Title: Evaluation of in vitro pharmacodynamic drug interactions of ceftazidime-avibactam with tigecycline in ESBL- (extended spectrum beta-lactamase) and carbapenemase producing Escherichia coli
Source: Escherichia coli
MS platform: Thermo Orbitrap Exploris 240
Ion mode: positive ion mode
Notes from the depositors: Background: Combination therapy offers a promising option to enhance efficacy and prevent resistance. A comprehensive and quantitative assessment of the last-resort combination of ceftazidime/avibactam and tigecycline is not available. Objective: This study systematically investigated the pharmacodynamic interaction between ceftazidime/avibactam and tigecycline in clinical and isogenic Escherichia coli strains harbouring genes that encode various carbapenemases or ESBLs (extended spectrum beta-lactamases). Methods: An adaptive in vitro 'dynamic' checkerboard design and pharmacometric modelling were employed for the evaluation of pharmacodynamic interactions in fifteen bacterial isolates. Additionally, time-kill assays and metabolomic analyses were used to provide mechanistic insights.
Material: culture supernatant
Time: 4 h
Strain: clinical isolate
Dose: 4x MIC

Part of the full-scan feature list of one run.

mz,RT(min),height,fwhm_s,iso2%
171.1126,1.60,8.8e5,6,-
373.1967,1.60,8.4e5,7,-
86.0599,1.62,7.4e5,6,-
603.3592,1.63,2.2e6,5,-
280.1653,1.63,1.7e6,6,-
381.1629,1.63,1.2e6,5,-
397.1369,1.63,8.6e5,5,-
686.3966,1.63,5.5e5,9,-
271.1650,1.65,4.4e6,5,-
243.1701,1.65,2.1e6,4,-
239.1389,1.65,1.1e6,9,-
341.1705,1.65,9.2e5,5,-
381.1996,1.65,6.5e5,5,-
598.3803,1.65,6.0e5,4,-
257.1494,1.66,4.7e6,6,-
329.2068,1.66,1.8e6,5,-
589.3799,1.66,1.8e6,5,-
358.2334,1.66,1.7e6,5,-
363.1912,1.66,1.5e6,4,-
137.1072,1.66,1.5e6,8,-
169.0970,1.66,1.0e6,7,-
279.1322,1.66,8.7e5,6,-
327.1911,1.66,7.3e5,6,-
140.0704,1.66,6.9e5,7,-
501.2914,1.66,5.3e5,4,-
343.1863,1.68,6.4e6,3,-
344.2178,1.68,6.2e6,4,-
291.1337,1.68,6.1e6,3,-
355.1650,1.68,5.6e6,3,-
552.3386,1.68,5.0e6,4,-
315.1912,1.68,4.0e6,4,-
345.2018,1.68,3.6e6,4,-
598.3441,1.68,3.2e6,3,-
414.2596,1.68,3.1e6,4,-
402.2233,1.68,3.1e6,4,-
377.1703,1.68,3.1e6,3,-
305.1490,1.68,3.0e6,4,-
301.1755,1.68,2.8e6,3,-
416.2389,1.68,2.5e6,6,-
330.2021,1.68,2.3e6,3,-
349.1756,1.68,2.3e6,4,-
313.1756,1.68,2.2e6,4,-
400.2441,1.68,2.1e6,4,-
411.2599,1.68,1.8e6,4,-
288.1915,1.68,1.8e6,4,-
293.1485,1.68,1.8e6,5,-
325.1755,1.68,1.8e6,4,-
404.2178,1.68,1.7e6,4,-
208.0967,1.68,1.6e6,3,-
214.1074,1.68,1.6e6,3,-
337.1755,1.68,1.6e6,6,-
402.2381,1.68,1.6e6,3,-
442.2545,1.68,1.6e6,5,-
379.1858,1.68,1.6e6,3,-
329.1705,1.68,1.5e6,17,-
172.0967,1.68,1.3e6,5,-
285.1807,1.68,1.2e6,4,-
354.2022,1.68,1.2e6,3,-
323.1598,1.68,1.2e6,4,-
228.1229,1.68,1.2e6,4,-
319.1649,1.68,1.0e6,7,-
412.2439,1.68,9.7e5,3,-
478.2545,1.68,9.7e5,4,-
367.1854,1.68,9.5e5,6,-
398.2284,1.68,9.3e5,3,-
254.1498,1.68,9.2e5,9,-
299.1600,1.68,9.1e5,3,-
393.1653,1.68,9.0e5,5,-
456.2703,1.68,8.9e5,5,-
365.2068,1.68,8.6e5,6,-
361.1755,1.68,8.2e5,3,-
450.2234,1.68,8.1e5,6,-
311.1601,1.68,8.0e5,6,-
129.1021,1.68,8.0e5,6,-
310.1761,1.68,8.0e5,5,-
464.2387,1.68,7.9e5,6,-
430.2543,1.68,7.7e5,5,-
441.2342,1.68,7.4e5,3,-
358.1969,1.68,7.2e5,6,-
182.0810,1.68,7.2e5,14,-
378.2016,1.68,6.9e5,4,-
284.1603,1.68,6.2e5,6,-
303.1911,1.68,5.8e5,9,-
269.1494,1.68,5.5e5,5,-
197.1283,1.69,6.5e6,4,-
484.2651,1.69,5.8e6,3,-
324.1916,1.69,5.7e6,4,-
247.1110,1.69,5.5e6,4,-
225.1232,1.69,5.4e6,4,-
295.1108,1.69,5.1e6,3,-
72.0806,1.69,4.8e6,6,-
328.1865,1.69,4.8e6,5,-
390.2022,1.69,4.1e6,4,-
201.1232,1.69,3.8e6,5,-
211.1076,1.69,3.7e6,5,-
183.1127,1.69,3.4e6,4,-
370.1971,1.69,3.2e6,4,-
261.0902,1.69,3.0e6,4,-
338.2073,1.69,2.9e6,4,-
290.1133,1.69,2.8e6,3,-
